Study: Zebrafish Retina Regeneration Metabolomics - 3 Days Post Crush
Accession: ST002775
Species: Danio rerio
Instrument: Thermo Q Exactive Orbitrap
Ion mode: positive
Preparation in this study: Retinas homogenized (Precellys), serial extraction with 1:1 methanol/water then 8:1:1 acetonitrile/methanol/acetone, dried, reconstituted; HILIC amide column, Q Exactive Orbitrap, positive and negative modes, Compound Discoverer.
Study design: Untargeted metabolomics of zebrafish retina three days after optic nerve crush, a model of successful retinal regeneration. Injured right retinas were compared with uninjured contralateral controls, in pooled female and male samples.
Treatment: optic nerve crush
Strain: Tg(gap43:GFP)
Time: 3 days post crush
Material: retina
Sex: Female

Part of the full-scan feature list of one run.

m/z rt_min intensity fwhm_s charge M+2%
114.092 0.08 9.7e6 5 - -
114.092 0.12 9.5e6 5 - -
122.097 0.27 4.7e7 17 - -
108.081 0.29 4.9e6 8 - -
130.159 0.34 4.6e6 7 - -
114.092 0.36 9.5e6 5 - -
135.101 0.38 4.1e6 29 - -
122.097 0.39 4.4e7 6 1 -
114.092 0.41 9.8e6 8 - -
130.159 0.41 4.7e6 7 - -
122.097 0.46 4.6e7 8 - -
122.097 0.55 4.6e7 4 - -
114.092 0.55 9.6e6 4 - -
130.159 0.64 5.7e6 10 - -
122.096 0.66 5.9e7 13 - -
250.118 0.66 4.9e7 4 1 -
399.250 0.66 2.9e7 4 1 -
149.023 0.66 1.1e7 3 1 -
170.056 0.66 7.8e6 3 - -
391.283 0.66 5.6e6 4 1 -
447.346 0.66 5.0e6 5 1 -
363.252 0.66 4.0e6 5 1 -
167.089 0.67 4.8e8 5 1 -
138.055 0.67 9.0e7 4 - -
393.285 0.67 4.2e7 4 1 -
166.090 0.67 3.0e7 4 1 67
376.259 0.67 2.5e7 4 1 -
168.093 0.67 2.0e7 4 1 -
93.057 0.67 1.9e7 4 1 -
166.091 0.67 1.4e7 4 1 14
541.338 0.67 6.9e6 3 - -
245.110 0.67 6.8e6 4 1 -
166.093 0.67 5.9e6 3 - -
166.143 0.67 4.4e6 3 - -
166.097 0.67 4.0e6 3 - -
159.065 0.67 3.5e6 6 - -
208.097 0.69 8.7e8 6 1 1
162.055 0.69 2.8e8 6 1 -
209.100 0.69 1.0e8 5 1 3
373.175 0.69 6.5e7 4 1 2
180.065 0.69 3.6e7 6 1 -
217.107 0.69 2.9e7 7 1 1
285.123 0.69 2.8e7 5 1 -
166.089 0.69 2.8e7 3 1 73
207.113 0.69 9.5e6 5 1 -
230.078 0.69 6.4e6 4 - -
152.070 0.69 5.1e6 4 - -
166.092 0.69 4.9e6 4 - -
182.081 0.69 4.5e6 7 1 -
205.079 0.71 6.3e8 5 1 4
225.123 0.71 5.9e7 5 1 -
415.211 0.71 4.1e7 5 1 3
299.121 0.71 1.4e7 3 1 -
432.237 0.71 1.3e7 4 1 -
166.082 0.71 1.3e7 6 1 16
219.095 0.71 1.1e7 4 - -
164.040 0.71 1.1e7 4 - -
194.081 0.71 7.3e6 6 - -
119.086 0.71 5.8e6 4 - -
253.154 0.71 5.1e6 6 - -
206.079 0.71 4.5e6 4 - -
234.133 0.71 4.4e6 7 1 -
220.097 0.73 7.8e7 5 1 -
207.159 0.73 6.9e6 4 - -
208.092 0.73 4.0e6 5 - -
179.064 0.74 4.6e7 5 - -
149.117 0.74 3.5e6 4 - -
272.222 0.76 5.5e6 4 - -
89.060 0.76 4.2e6 5 - -
73.065 0.76 3.6e6 5 - -
167.090 0.78 2.7e7 4 - -
166.051 0.78 9.3e6 3 - -
167.044 0.78 4.8e6 3 - -
117.091 0.78 3.7e6 6 - -
198.097 0.80 1.8e9 7 1 -
199.101 0.80 9.6e7 7 1 1
197.094 0.80 4.8e7 7 - -
199.095 0.80 2.3e7 7 1 -
137.071 0.80 1.3e7 4 - -
144.048 0.81 9.4e8 5 1 4
145.051 0.81 5.7e7 6 1 4
226.180 0.81 3.1e7 4 1 -
244.190 0.81 2.1e7 4 1 -
266.172 0.81 7.3e6 4 1 -
198.094 0.83 6.2e6 5 - -
198.091 0.83 4.5e6 6 - -
173.107 0.85 2.3e7 6 1 -
198.149 0.85 3.9e6 6 - -
228.159 0.85 3.8e6 4 - -
188.074 0.87 6.9e7 5 1 4
114.092 0.87 2.4e7 8 1 -
139.058 0.87 1.5e7 4 - -
105.037 0.87 7.4e6 6 - -
100.076 0.87 3.7e6 4 - -
170.063 0.88 4.8e6 5 1 -
217.107 0.90 5.5e7 4 1 1
235.117 0.90 3.3e7 4 - -
257.099 0.90 2.9e7 4 - -
252.144 0.90 9.1e6 3 - -
173.081 0.90 7.9e6 4 - -
149.071 0.90 7.2e6 4 1 -
180.065 0.92 1.3e8 4 - -
122.097 0.92 7.8e7 8 - -
170.117 0.94 2.0e7 6 - -
231.127 0.94 1.4e7 7 1 -
100.076 0.94 6.0e6 4 - -
150.055 0.95 1.1e7 5 - -
84.081 0.95 7.1e6 4 1 -
125.060 0.95 4.7e6 3 - -
182.081 0.95 4.4e6 3 - -
133.076 0.97 1.5e8 5 1 2
239.149 0.97 8.2e7 4 1 -
195.123 0.97 6.4e7 4 - -
300.201 0.97 4.6e7 3 1 -
283.175 0.97 3.4e7 3 1 -
151.096 0.97 3.1e7 3 - -
130.159 0.97 1.5e7 21 1 -
298.096 0.97 8.2e6 3 1 -
136.112 0.97 7.1e6 7 - -
150.128 0.97 6.5e6 6 1 -
108.081 0.97 5.6e6 14 1 -
164.143 0.97 5.0e6 6 1 -
89.060 0.97 3.9e6 4 - -
168.123 0.97 3.5e6 3 - -
122.097 0.99 8.1e7 5 1 1
250.093 0.99 3.0e7 5 1 -
344.227 0.99 2.2e7 4 1 -
204.069 0.99 1.7e7 3 - -
118.086 0.99 1.1e7 4 - -
388.254 0.99 9.3e6 3 1 -
144.982 0.99 5.2e6 9 - -
327.201 0.99 4.6e6 3 - -
432.280 1.00 5.0e6 4 - -
195.051 1.00 4.1e6 4 - -
79.022 1.02 2.4e9 3 1 5
203.154 1.02 5.3e6 6 1 -
79.022 1.04 2.8e9 8 1 5
80.021 1.04 2.1e7 9 - -
157.035 1.06 8.8e7 3 1 12
79.019 1.07 3.5e6 6 - -
122.071 1.09 4.6e6 10 1 -
287.141 1.09 3.8e6 5 - -
309.132 1.16 3.5e6 16 - -
81.045 1.20 4.1e6 13 - -
287.142 1.20 3.5e6 19 - -
79.022 1.21 1.1e9 4 - -
79.022 1.23 1.0e9 4 1 -
79.022 1.27 1.2e9 8 1 -
287.150 1.27 5.8e8 25 1 1
122.097 1.28 1.6e7 9 - -
123.055 1.28 9.2e6 25 - -
288.147 1.30 8.3e6 24 1 -
122.071 1.30 4.7e6 6 - -
79.022 1.32 8.3e8 5 1 -
122.097 1.37 2.3e7 8 - -
79.022 1.41 5.9e8 6 1 4
114.092 1.44 7.0e6 19 - -
150.055 1.44 4.5e6 4 1 3
79.022 1.46 4.9e8 6 1 -
79.022 1.51 3.5e8 7 - -
166.086 1.51 9.2e6 27 - -
114.092 1.53 7.3e6 8 - -
208.097 1.53 4.0e6 14 - -
79.022 1.55 3.5e8 5 - -
168.065 1.55 7.1e6 26 1 1
150.055 1.56 4.8e6 8 1 -
79.022 1.63 3.1e8 16 - -
122.097 1.63 3.5e7 24 - -
79.022 1.67 2.8e8 3 - -
114.092 1.69 7.6e6 5 - -
138.091 1.72 3.8e6 9 1 -
114.092 1.81 7.8e6 7 - -
81.018 1.83 1.2e7 9 - -
123.055 1.83 8.1e6 6 - -
79.022 1.88 2.2e8 6 - -
136.062 1.91 7.9e6 3 - -
79.022 1.93 2.3e8 13 - -
122.097 1.95 3.9e7 9 - -
215.070 1.95 7.2e6 12 1 -
210.114 1.95 5.2e6 12 1 -
123.055 1.96 1.5e7 6 - -
114.092 1.96 8.6e6 13 - -
193.088 1.96 5.5e6 13 1 1
217.107 1.96 4.9e6 26 - -
136.062 2.02 7.4e7 4 - -
81.018 2.03 1.0e7 10 - -
220.118 2.09 4.0e6 5 - -
122.097 2.10 3.7e7 17 - -
79.022 2.12 1.7e8 5 - -
136.062 2.14 1.1e8 6 1 -
79.022 2.16 1.3e8 5 - -
146.117 2.21 4.5e6 19 1 -
316.211 2.26 9.2e6 32 1 1
136.062 2.28 1.0e8 19 - -
130.159 2.33 7.6e6 29 - -
220.118 2.38 8.3e7 19 1 1
242.100 2.38 1.1e7 19 - -
136.112 2.40 6.4e6 34 - -
114.092 2.45 9.1e6 7 - -
217.107 2.45 6.3e6 57 - -
295.122 2.47 3.5e6 15 1 5
248.222 2.49 1.0e7 14 1 1
137.046 2.49 5.1e6 3 - -
122.097 2.51 3.3e7 3 - -
144.982 2.51 5.5e6 62 - -
79.022 2.56 1.3e7 16 - -
136.062 2.58 1.2e8 18 1 -
135.102 2.58 3.6e6 178 - -
137.046 2.59 1.8e8 4 - -
122.097 2.63 5.4e7 9 - -
159.028 2.63 1.8e7 4 - -
272.100 2.63 7.1e6 12 1 -
137.065 2.63 5.8e6 4 - -
138.049 2.65 1.6e7 6 - -
159.028 2.66 1.9e7 8 - -
136.062 2.68 9.4e7 3 1 -
137.043 2.71 3.9e6 4 - -
136.062 2.73 4.7e7 7 1 1
159.028 2.75 3.0e7 6 - -
130.159 2.77 9.7e6 12 1 -
79.022 2.77 9.7e6 9 - -
122.097 2.78 6.4e7 7 - -
137.046 2.80 7.3e8 6 1 -
108.081 2.80 5.0e6 83 - -
84.081 2.82 4.0e6 80 - -
268.104 2.84 1.9e8 22 1 1
404.142 2.84 1.2e7 19 1 -
136.087 2.84 5.5e6 8 - -
269.101 2.84 3.7e6 22 - -
159.028 2.89 3.8e7 8 - -
287.150 2.89 3.7e7 3 1 -
136.062 2.89 1.5e7 7 - -
137.046 2.91 9.0e8 9 1 -
138.043 2.91 1.3e7 15 - -
114.092 2.91 8.2e6 7 - -
123.100 2.91 5.6e6 45 - -
150.128 2.91 4.6e6 60 1 -
122.097 2.92 6.9e7 15 1 -
159.028 2.94 4.6e7 3 - -
102.128 2.94 1.5e7 3 - -
84.081 2.94 6.2e6 10 - -
136.112 2.94 6.1e6 8 - -
100.112 2.94 3.6e6 4 - -
137.046 2.99 9.5e8 12 1 -
138.043 2.99 1.5e7 9 1 -
130.159 2.99 1.0e7 18 1 -
136.112 2.99 7.5e6 26 1 -
102.128 3.01 2.1e8 4 - -
122.097 3.01 6.5e7 6 - -
159.028 3.01 5.2e7 9 1 -
273.084 3.01 4.8e7 18 1 -
295.066 3.01 1.9e7 23 1 -
248.222 3.01 5.3e6 7 1 -
74.097 3.01 3.6e6 91 - -
138.049 3.03 5.4e7 7 1 -
102.128 3.05 4.6e8 5 - -
166.072 3.05 2.5e7 5 - -
137.049 3.06 5.8e6 10 - -
236.150 3.06 4.8e6 9 1 -
102.128 3.08 5.5e8 4 1 -
74.097 3.10 5.5e6 5 - -
188.054 3.10 3.9e6 5 - -
102.128 3.12 8.5e8 6 1 -
217.107 3.12 4.9e6 13 - -
166.072 3.13 7.2e7 5 - -
122.097 3.13 5.4e7 5 - -
103.131 3.17 6.9e7 6 - -
137.046 3.19 2.0e8 7 - -
102.128 3.20 1.1e9 8 1 -
84.081 3.20 7.3e6 16 - -
146.117 3.22 3.2e7 13 1 1
102.128 3.24 1.1e9 4 1 -
103.131 3.24 7.7e7 8 1 -
159.028 3.24 1.5e7 9 - -
74.097 3.24 6.6e6 27 1 -
318.081 3.27 4.8e6 12 1 -
236.078 3.27 3.4e6 5 1 -
151.075 3.29 3.3e7 6 1 1
137.046 3.31 8.1e7 9 - -
168.102 3.31 2.3e7 7 1 -
116.107 3.31 5.0e6 4 - -
122.097 3.33 4.5e7 4 - -
84.081 3.33 8.1e6 47 - -
304.140 3.33 7.0e6 12 1 -
114.092 3.34 8.0e6 23 - -
333.167 3.34 4.1e6 7 1 -
166.072 3.36 1.7e8 16 1 -
100.112 3.36 1.0e7 7 1 -
120.066 3.36 7.1e6 12 - -
331.137 3.36 4.1e6 8 1 -
287.150 3.36 3.7e6 3 - -
122.097 3.38 4.5e7 13 - -
153.041 3.38 1.7e7 9 1 -
188.054 3.38 1.2e7 14 1 -
114.066 3.40 2.5e8 3 1 -
116.107 3.40 1.2e7 8 1 -
279.131 3.40 1.1e7 6 1 -
217.107 3.40 5.5e6 10 - -
259.119 3.41 2.0e7 8 1 1
120.056 3.41 4.5e6 6 - -
114.066 3.47 1.0e9 8 1 -
227.125 3.50 1.1e8 8 1 -
136.048 3.50 1.2e7 8 1 -
115.063 3.50 1.1e7 9 1 -
228.128 3.50 9.6e6 8 1 -
249.107 3.50 3.9e6 5 1 -
172.119 3.50 3.5e6 9 1 -
114.064 3.52 8.1e6 6 - -
114.066 3.57 3.4e8 4 - -
168.102 3.57 4.0e7 5 1 -
122.097 3.57 3.2e7 8 - -
152.079 3.57 8.2e6 6 1 -
296.125 3.57 4.7e6 4 - -
166.072 3.59 1.6e7 4 - -
114.066 3.62 1.5e8 6 - -
137.046 3.64 7.3e6 18 - -
158.154 3.64 6.3e6 7 1 -
120.066 3.66 8.6e6 17 - -
118.123 3.69 7.5e6 3 - -
295.122 3.73 8.2e7 12 1 4
114.066 3.73 6.7e7 6 - -
302.196 3.74 7.3e6 7 1 -
217.107 3.74 5.4e6 22 - -
160.076 3.76 7.7e6 12 1 -
246.206 3.76 3.9e6 7 1 -
160.133 3.78 8.0e6 7 1 -
119.126 3.78 4.2e6 7 1 -
118.123 3.80 6.5e7 5 1 -
377.145 3.81 1.2e7 7 1 1
399.127 3.81 3.5e6 7 1 -
112.051 3.83 4.8e6 3 - -
122.097 3.85 2.0e7 6 - -
568.339 3.87 2.3e7 7 1 6
114.092 3.88 8.1e6 59 - -
217.107 3.88 5.6e6 6 - -
130.098 3.90 5.0e6 6 1 -
542.324 3.90 4.1e6 7 1 4
202.180 3.94 1.2e8 5 1 1
112.051 3.94 2.2e7 8 1 1
203.183 3.94 1.5e7 5 1 -
246.206 3.94 4.6e6 5 1 -
134.118 3.94 4.4e6 8 1 -
164.093 3.95 2.1e8 6 1 -
137.046 3.95 1.2e8 5 - -
165.096 3.95 1.6e7 6 1 -
291.070 3.95 1.5e7 15 1 1
217.107 3.95 6.0e6 10 - -
165.090 3.95 3.9e6 6 1 -
380.131 3.97 5.1e6 6 1 -
152.057 3.99 2.4e7 3 - -
559.150 3.99 1.2e7 10 1 3
214.134 3.99 4.1e6 7 1 -
496.339 4.02 4.6e6 7 1 4
152.057 4.04 1.5e8 3 - -
537.168 4.04 1.7e7 10 1 3
313.125 4.04 5.8e6 13 1 -
327.141 4.04 4.6e6 13 1 -
137.046 4.06 2.3e8 7 1 -
269.088 4.06 6.5e7 7 1 1
153.054 4.06 3.8e6 4 - -
351.185 4.08 1.2e7 6 1 5
166.086 4.08 5.5e6 7 1 -
230.121 4.08 5.1e6 6 1 5
138.049 4.09 1.3e7 12 1 -
325.088 4.09 8.7e6 4 - -
307.044 4.09 6.4e6 13 1 7
420.137 4.11 3.2e7 9 1 1
442.119 4.11 1.4e7 9 1 2
126.066 4.13 1.8e7 4 - -
266.138 4.15 1.1e7 8 1 -
180.149 4.16 1.0e7 6 1 -
152.057 4.18 7.4e8 9 1 -
303.106 4.18 7.1e7 7 1 -
246.170 4.18 4.0e7 9 1 1
153.060 4.18 4.0e7 9 1 -
174.039 4.18 3.6e7 9 1 -
126.066 4.18 2.4e7 4 1 -
325.088 4.18 2.2e7 7 1 -
190.012 4.18 1.5e7 9 1 8
153.054 4.18 1.4e7 9 1 -
627.186 4.18 1.1e7 9 1 3
223.108 4.20 5.9e6 5 1 -
211.105 4.23 8.9e6 7 1 -
225.134 4.23 5.2e6 6 1 -
337.169 4.23 3.9e6 5 1 -
217.107 4.25 5.6e6 12 - -
150.077 4.25 3.9e6 3 - -
152.057 4.27 1.9e8 5 - -
328.136 4.27 9.2e6 7 1 -
90.092 4.27 7.0e6 4 1 -
137.046 4.30 4.1e7 6 - -
150.077 4.32 3.7e8 4 1 -
104.107 4.32 5.8e6 4 - -
137.046 4.34 5.6e7 5 - -
151.081 4.34 2.6e7 5 1 -
122.097 4.34 1.4e7 9 - -
151.074 4.34 7.3e6 5 1 -
150.077 4.36 4.0e8 5 1 -
182.067 4.36 1.8e7 10 1 8
105.111 4.36 1.6e7 3 - -
